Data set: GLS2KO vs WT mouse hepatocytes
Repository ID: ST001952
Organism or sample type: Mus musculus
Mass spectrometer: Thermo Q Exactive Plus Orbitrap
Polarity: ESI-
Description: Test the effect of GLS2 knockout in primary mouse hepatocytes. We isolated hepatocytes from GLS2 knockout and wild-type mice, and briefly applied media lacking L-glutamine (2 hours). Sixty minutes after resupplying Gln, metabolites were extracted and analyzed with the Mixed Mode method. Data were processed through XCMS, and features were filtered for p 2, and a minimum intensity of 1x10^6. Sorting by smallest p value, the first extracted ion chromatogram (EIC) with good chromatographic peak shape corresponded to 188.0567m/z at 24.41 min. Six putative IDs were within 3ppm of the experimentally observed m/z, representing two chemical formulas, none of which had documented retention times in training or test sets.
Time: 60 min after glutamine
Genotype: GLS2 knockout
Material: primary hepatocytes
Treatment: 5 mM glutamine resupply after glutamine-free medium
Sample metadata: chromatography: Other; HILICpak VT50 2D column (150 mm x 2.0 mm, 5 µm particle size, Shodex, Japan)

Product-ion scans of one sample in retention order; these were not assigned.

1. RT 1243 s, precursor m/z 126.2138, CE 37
71.6628 999
96.2674 274
55.0186 259
50.0443 228
51.6289 201

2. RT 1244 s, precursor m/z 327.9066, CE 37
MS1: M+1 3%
126.9051 999

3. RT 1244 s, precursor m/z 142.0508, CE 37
114.0563 999
108.1263 684

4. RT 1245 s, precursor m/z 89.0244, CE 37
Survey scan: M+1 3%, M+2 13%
89.0244 999
72.3538 123
73.3009 82
70.2614 78
65.0110 72

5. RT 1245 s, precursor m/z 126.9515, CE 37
126.9051 999

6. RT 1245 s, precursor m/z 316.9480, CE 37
112.9858 999
126.9053 582
62.9874 77

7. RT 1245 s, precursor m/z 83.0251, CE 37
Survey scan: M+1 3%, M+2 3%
83.0251 999
71.0778 19
58.9386 16

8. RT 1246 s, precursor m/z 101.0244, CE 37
84.9512 999

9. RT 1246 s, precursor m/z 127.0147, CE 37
126.9051 999

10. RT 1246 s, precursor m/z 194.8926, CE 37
126.9049 999
194.8926 32

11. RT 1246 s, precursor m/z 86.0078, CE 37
86.0077 999
74.0772 503
60.2011 492
57.5488 472
69.1072 469
67.2702 467

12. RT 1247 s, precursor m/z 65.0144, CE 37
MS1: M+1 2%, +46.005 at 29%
65.0144 999
64.0067 64
